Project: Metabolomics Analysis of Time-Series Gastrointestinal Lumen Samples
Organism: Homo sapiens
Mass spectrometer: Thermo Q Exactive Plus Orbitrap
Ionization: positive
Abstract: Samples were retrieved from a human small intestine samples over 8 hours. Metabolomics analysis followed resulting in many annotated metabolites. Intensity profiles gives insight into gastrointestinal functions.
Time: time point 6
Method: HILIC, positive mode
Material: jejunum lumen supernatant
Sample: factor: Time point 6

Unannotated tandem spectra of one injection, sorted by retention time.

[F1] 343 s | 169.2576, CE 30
#mass, norm. int.
68.1298, 30
85.1324, 1000
169.2577, 28

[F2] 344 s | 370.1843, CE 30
#mass, norm. int.
59.0608, 147
93.0488, 24
172.0155, 33
180.0886, 1000
304.1832, 31
312.1324, 127

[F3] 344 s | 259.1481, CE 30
#mass, norm. int.
53.0507, 237
70.0797, 198
144.8729, 207
181.0513, 209
196.9680, 1000
249.2583, 187

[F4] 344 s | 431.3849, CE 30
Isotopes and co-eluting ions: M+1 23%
#mass, norm. int.
81.0700, 914
111.0810, 802
175.1493, 1000
186.8372, 716
200.1543, 762
304.1597, 734
338.2549, 764
347.8948, 777

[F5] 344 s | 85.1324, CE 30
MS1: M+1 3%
#mass, norm. int.
66.1156, 469
68.1297, 1000
85.1324, 497

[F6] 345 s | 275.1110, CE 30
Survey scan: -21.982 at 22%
#mass, norm. int.
275.1110, 1000
275.2776, 68

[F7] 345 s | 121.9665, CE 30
#mass, norm. int.
79.0546, 1000
81.0700, 427
107.0732, 449

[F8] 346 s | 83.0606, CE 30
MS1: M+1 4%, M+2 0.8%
#mass, norm. int.
56.0499, 23
83.0606, 1000

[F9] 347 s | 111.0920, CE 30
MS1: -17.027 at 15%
#mass, norm. int.
70.0653, 211
111.0920, 1000

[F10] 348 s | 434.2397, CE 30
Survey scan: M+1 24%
#mass, norm. int.
71.0493, 692
85.0287, 1000
131.0500, 556
217.8261, 592
227.1301, 917
249.7416, 611
388.2418, 625

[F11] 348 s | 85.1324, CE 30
#mass, norm. int.
66.1156, 455
68.1297, 1000
85.1324, 467

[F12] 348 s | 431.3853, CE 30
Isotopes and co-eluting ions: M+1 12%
#mass, norm. int.
61.3318, 436
67.8193, 488
76.2939, 536
95.0856, 745
140.2344, 476
143.6503, 525
262.6969, 569
413.2889, 1000

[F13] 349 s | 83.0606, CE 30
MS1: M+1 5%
#mass, norm. int.
56.0499, 19
83.0606, 1000

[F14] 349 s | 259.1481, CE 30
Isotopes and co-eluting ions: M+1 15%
#mass, norm. int.
67.9878, 170
152.1903, 166
193.2370, 159
196.8324, 1000
223.0590, 218

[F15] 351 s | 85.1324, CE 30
#mass, norm. int.
51.9220, 798
70.9137, 1000

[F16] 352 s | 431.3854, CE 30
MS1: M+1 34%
#mass, norm. int.
59.0609, 274
95.0854, 295
184.0473, 262
197.1981, 1000
266.9617, 317
338.2579, 338

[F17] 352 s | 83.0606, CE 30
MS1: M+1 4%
#mass, norm. int.
56.0500, 23
83.0606, 1000

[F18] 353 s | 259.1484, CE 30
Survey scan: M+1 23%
#mass, norm. int.
127.0624, 497
128.0456, 327
198.1479, 1000
232.0501, 194

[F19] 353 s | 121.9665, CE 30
#mass, norm. int.
79.0544, 1000
81.0702, 396
107.0731, 421

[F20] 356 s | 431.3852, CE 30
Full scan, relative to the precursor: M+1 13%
#mass, norm. int.
62.8973, 1000
95.0866, 904
181.1208, 928
269.0348, 848
369.2007, 900

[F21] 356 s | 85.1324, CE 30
#mass, norm. int.
57.0176, 23
64.8119, 24
66.1157, 419
68.1297, 1000
72.5732, 22
85.1324, 478

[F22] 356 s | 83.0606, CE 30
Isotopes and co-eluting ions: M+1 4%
#mass, norm. int.
56.0499, 20
83.0606, 1000

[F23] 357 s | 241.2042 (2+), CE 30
#mass, norm. int.
58.0655, 1000
81.0700, 124
84.0808, 67
123.1171, 293
140.1437, 65
241.2043, 581
342.2648, 588
343.2683, 58
464.3742, 22

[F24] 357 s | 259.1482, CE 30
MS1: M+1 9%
#mass, norm. int.
51.9886, 887
61.0915, 975
133.0854, 1000

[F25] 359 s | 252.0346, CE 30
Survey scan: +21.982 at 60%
#mass, norm. int.
52.9964, 67
110.4889, 68
235.0081, 1000

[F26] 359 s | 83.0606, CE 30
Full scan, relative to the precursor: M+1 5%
#mass, norm. int.
56.0499, 22
83.0606, 1000

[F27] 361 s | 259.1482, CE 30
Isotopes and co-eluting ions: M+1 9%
#mass, norm. int.
62.0696, 850
104.9829, 943
193.2006, 1000
211.8326, 935

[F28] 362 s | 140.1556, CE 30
#mass, norm. int.
96.1292, 124
140.1556, 1000

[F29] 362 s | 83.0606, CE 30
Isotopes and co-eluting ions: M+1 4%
#mass, norm. int.
56.0499, 20
83.0606, 1000

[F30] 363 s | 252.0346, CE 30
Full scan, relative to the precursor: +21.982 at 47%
#mass, norm. int.
153.9775, 51
220.9058, 49
235.0077, 1000

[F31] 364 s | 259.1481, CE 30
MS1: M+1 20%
#mass, norm. int.
92.0693, 648
132.0531, 602
202.7725, 1000

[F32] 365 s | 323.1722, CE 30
#mass, norm. int.
56.7840, 23
59.0607, 1000
61.3126, 21
61.6397, 26
65.5228, 23
67.4115, 24
75.8793, 25
92.3103, 26
146.7708, 29
247.4854, 27
260.0852, 33

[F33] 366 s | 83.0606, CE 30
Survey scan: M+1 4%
#mass, norm. int.
56.0499, 19
83.0606, 1000

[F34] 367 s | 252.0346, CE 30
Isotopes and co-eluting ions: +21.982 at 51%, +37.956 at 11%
#mass, norm. int.
59.0608, 64
127.1357, 70
224.0451, 68
235.0082, 1000

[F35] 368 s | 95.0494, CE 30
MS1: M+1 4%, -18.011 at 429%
#mass, norm. int.
67.0545, 164
95.0496, 1000

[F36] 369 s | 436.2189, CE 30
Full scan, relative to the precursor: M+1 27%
#mass, norm. int.
52.6957, 180
59.5578, 169
65.4285, 169
80.7102, 203
119.2960, 172
181.0857, 223
211.0965, 1000
282.6174, 203

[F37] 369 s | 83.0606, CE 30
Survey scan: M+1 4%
#mass, norm. int.
56.0499, 22
83.0605, 1000

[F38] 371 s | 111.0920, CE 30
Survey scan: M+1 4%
#mass, norm. int.
70.0654, 240
111.0920, 1000

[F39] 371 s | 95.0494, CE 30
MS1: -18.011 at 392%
#mass, norm. int.
62.9753, 66
95.0494, 1000

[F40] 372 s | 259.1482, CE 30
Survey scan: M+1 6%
#mass, norm. int.
62.4966, 214
70.2486, 232
75.7828, 224
88.2777, 238
113.5677, 264
193.1265, 263
198.5882, 1000

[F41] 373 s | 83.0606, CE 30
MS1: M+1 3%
#mass, norm. int.
56.0499, 24
83.0606, 1000

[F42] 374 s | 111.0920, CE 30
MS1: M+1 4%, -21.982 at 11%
#mass, norm. int.
70.0654, 253
111.0920, 1000

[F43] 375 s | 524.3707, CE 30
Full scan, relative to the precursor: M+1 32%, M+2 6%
#mass, norm. int.
59.0607, 1000

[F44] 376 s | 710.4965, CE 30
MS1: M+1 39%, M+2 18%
#mass, norm. int.
69.0703, 23
86.0966, 922
132.1024, 38
199.1809, 24
245.1868, 1000
412.2856, 58
430.2966, 29

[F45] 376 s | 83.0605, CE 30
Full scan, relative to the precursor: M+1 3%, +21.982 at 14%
#mass, norm. int.
56.0498, 20
83.0606, 1000

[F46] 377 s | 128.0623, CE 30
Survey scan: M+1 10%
#mass, norm. int.
72.5053, 15
90.8273, 15
128.0624, 1000

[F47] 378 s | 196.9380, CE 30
#mass, norm. int.
96.0897, 625
155.0859, 1000
169.1016, 672
182.1089, 744

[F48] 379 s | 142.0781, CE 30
#mass, norm. int.
54.0424, 78
86.0968, 361
88.0891, 73
96.0528, 173
106.0486, 94
142.0784, 1000

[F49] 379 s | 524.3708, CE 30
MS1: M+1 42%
#mass, norm. int.
59.0607, 1000

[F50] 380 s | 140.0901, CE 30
#mass, norm. int.
96.0446, 5
97.0843, 78
113.0791, 27
140.0902, 1000

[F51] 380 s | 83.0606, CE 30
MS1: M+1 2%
#mass, norm. int.
56.0499, 25
83.0606, 1000

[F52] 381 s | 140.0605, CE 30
#mass, norm. int.
97.0842, 1000
113.0792, 305
140.0639, 139

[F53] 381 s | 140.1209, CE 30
#mass, norm. int.
97.0842, 1000
113.0792, 307

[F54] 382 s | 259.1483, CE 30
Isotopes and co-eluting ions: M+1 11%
#mass, norm. int.
54.2925, 401
57.3465, 392
89.1390, 446
105.2550, 418
110.5005, 426
118.8526, 405
199.5422, 1000

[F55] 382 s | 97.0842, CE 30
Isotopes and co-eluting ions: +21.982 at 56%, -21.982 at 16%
#mass, norm. int.
88.0715, 15
97.0841, 1000

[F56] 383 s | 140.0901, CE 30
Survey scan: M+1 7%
#mass, norm. int.
97.0842, 71
113.0790, 24
140.0901, 1000

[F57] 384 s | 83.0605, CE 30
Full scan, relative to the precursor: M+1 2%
#mass, norm. int.
56.0499, 20
83.0605, 1000

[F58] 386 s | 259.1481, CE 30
#mass, norm. int.
52.9691, 651
55.8590, 656
56.7980, 611
62.1108, 687
68.4016, 583
85.2435, 602
90.6209, 840
142.3296, 690
146.0276, 1000

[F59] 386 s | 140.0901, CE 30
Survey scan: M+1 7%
#mass, norm. int.
97.0842, 74
113.0791, 20
140.0901, 1000

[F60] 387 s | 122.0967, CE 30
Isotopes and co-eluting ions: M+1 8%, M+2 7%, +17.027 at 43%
#mass, norm. int.
79.0544, 12
122.0967, 1000

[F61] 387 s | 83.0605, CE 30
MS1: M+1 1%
#mass, norm. int.
56.0499, 23
83.0606, 1000

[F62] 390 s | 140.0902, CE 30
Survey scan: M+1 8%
#mass, norm. int.
97.0842, 74
113.0791, 22
140.0901, 1000

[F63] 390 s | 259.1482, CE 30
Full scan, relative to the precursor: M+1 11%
#mass, norm. int.
58.5939, 872
61.0438, 998
179.5599, 1000
197.5941, 933

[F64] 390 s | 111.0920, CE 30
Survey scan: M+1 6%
#mass, norm. int.
70.0654, 219
111.0920, 1000

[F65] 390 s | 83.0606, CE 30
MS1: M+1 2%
#mass, norm. int.
56.0499, 17
83.0606, 1000

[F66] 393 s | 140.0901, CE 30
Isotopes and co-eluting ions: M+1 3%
#mass, norm. int.
97.0843, 77
113.0790, 27
116.9723, 7
140.0901, 1000

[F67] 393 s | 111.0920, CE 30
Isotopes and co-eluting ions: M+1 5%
#mass, norm. int.
70.0654, 221
111.0920, 1000

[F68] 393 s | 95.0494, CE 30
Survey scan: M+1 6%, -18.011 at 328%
#mass, norm. int.
67.0543, 105
95.0494, 1000

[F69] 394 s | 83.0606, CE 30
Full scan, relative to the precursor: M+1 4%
#mass, norm. int.
56.0498, 19
83.0606, 1000

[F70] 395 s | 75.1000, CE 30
#mass, norm. int.
50.1839, 16
59.6808, 18
69.3194, 16
75.0999, 1000

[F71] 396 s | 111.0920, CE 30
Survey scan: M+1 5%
#mass, norm. int.
70.0654, 221
111.0920, 1000

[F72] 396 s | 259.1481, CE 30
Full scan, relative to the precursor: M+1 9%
#mass, norm. int.
68.9503, 860
126.0105, 957
174.0181, 922
215.1554, 1000
255.2541, 906
256.9397, 858

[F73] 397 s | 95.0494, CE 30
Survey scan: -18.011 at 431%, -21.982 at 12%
#mass, norm. int.
53.0390, 91
95.0495, 1000

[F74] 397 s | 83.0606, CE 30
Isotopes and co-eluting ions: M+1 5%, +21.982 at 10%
#mass, norm. int.
56.0499, 24
83.0606, 1000
